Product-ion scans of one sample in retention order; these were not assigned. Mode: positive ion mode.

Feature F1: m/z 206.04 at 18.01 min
73.027: 53
146.886: 100

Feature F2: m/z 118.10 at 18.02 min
55.935: 4
58.064: 100
59.072: 30
59.929: 31
61.926: 12
72.936: 11
76.932: 23
89.935: 7

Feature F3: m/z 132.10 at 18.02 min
51.939: 3
55.935: 6
61.924: 8
61.929: 2
62.929: 100
63.930: 6
72.933: 3
90.903: 23
103.957: 38

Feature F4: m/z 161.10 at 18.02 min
57.935: 10
72.045: 6
72.934: 6
77.035: 39
79.052: 24
81.071: 25
91.052: 72
105.074: 28
117.074: 15
119.082: 22
131.052: 39
133.066: 95
133.102: 16
146.083: 100

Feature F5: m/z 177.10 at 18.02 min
57.934: 30
59.929: 21
65.037: 29
77.035: 16
79.053: 19
91.055: 22
94.899: 100
98.959: 11
103.052: 17
121.034: 12
135.918: 19
135.927: 79
135.938: 13
149.022: 80

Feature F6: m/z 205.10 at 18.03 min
79.054: 29
93.070: 32
123.079: 100
135.114: 95
149.022: 80

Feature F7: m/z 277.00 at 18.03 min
51.940: 53
105.068: 100
135.928: 28
199.025: 69
230.883: 37

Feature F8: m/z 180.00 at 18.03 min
51.937: 98
120.949: 100

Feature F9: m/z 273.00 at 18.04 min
57.072: 79
91.055: 80
105.067: 43
156.071: 26
217.193: 62
228.194: 63
254.871: 100

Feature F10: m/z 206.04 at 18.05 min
164.909: 100

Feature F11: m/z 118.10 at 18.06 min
55.934: 2
56.047: 2
57.933: 5
58.065: 100
59.072: 23
59.929: 18
61.927: 13
72.938: 3
76.932: 16

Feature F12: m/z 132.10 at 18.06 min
55.933: 10
62.928: 100
63.928: 3
90.902: 39
90.936: 6
103.956: 26

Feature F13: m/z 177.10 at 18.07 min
57.933: 12
59.050: 4
59.929: 13
65.040: 21
77.039: 10
81.068: 5
91.053: 22
93.039: 13
94.899: 84
121.030: 22
121.099: 6
135.924: 100
149.022: 45
159.076: 5

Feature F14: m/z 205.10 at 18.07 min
65.038: 76
91.059: 11
107.082: 61
118.063: 13
123.081: 65
149.020: 100
155.080: 44
205.097: 67

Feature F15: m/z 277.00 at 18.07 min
69.073: 16
91.054: 57
129.883: 45
135.118: 92
158.992: 100
235.169: 91

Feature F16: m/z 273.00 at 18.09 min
55.056: 57
120.885: 85
133.103: 89
141.870: 61
168.865: 100

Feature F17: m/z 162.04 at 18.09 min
57.935: 4
70.064: 14
72.045: 10
73.027: 100
106.072: 14
116.055: 6
116.073: 32
118.071: 6
130.059: 7
131.070: 2
146.096: 7
147.106: 13

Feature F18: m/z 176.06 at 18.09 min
57.935: 25
74.933: 9
92.902: 53
93.903: 100
105.066: 11
133.930: 50
134.099: 50
134.926: 38
145.092: 26
148.121: 40
160.110: 69

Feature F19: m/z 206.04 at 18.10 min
73.026: 8
93.036: 37
131.002: 100

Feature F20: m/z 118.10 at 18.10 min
57.932: 7
58.064: 100
59.072: 21
59.929: 12
61.926: 11
72.935: 7
76.930: 12

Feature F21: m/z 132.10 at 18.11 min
55.935: 9
62.928: 100
63.923: 3
80.937: 3
90.902: 43
102.953: 4
103.952: 19

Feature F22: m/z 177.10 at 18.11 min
57.934: 13
59.930: 19
79.058: 3
91.055: 10
93.037: 17
93.067: 8
94.898: 83
100.953: 7
107.078: 15
121.026: 4
121.108: 4
135.113: 19
135.924: 100
149.021: 47

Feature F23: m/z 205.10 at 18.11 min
91.053: 43
93.066: 26
107.083: 65
115.047: 29
121.028: 15
121.098: 74
123.076: 100
146.061: 22
149.021: 11

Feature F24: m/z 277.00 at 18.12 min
67.058: 93
109.098: 59
131.086: 16
135.928: 83
183.027: 96
199.033: 100
217.862: 21
219.140: 42
235.173: 65
236.157: 22

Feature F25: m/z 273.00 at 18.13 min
55.053: 39
73.027: 11
79.057: 46
109.106: 14
135.119: 45
164.881: 100
176.958: 69
213.165: 38
254.856: 83
255.204: 83

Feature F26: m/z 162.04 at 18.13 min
70.065: 14
73.027: 100
91.055: 11
92.055: 4
99.965: 3
116.069: 49
120.088: 12
131.066: 3
132.083: 5
146.089: 13
146.102: 8
147.103: 15

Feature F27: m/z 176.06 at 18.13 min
78.039: 23
92.058: 95
92.904: 51
93.899: 26
106.070: 54
119.085: 14
131.091: 45
133.104: 15
134.107: 92
134.938: 77
147.096: 16
148.113: 48
160.112: 100

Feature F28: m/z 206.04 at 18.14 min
56.964: 100
82.978: 54
82.989: 11
85.100: 11
92.054: 11
112.992: 51
130.998: 20

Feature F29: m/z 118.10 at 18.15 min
58.064: 100
59.071: 20
59.930: 16
61.923: 4
61.932: 3
72.936: 6
76.932: 16

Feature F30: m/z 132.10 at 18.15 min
55.933: 20
61.925: 3
62.928: 100
63.925: 3
73.942: 9
90.902: 52
102.950: 7
103.954: 46

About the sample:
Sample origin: Mus musculus
Acquired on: ABI Sciex 5600 TripleTOF
Run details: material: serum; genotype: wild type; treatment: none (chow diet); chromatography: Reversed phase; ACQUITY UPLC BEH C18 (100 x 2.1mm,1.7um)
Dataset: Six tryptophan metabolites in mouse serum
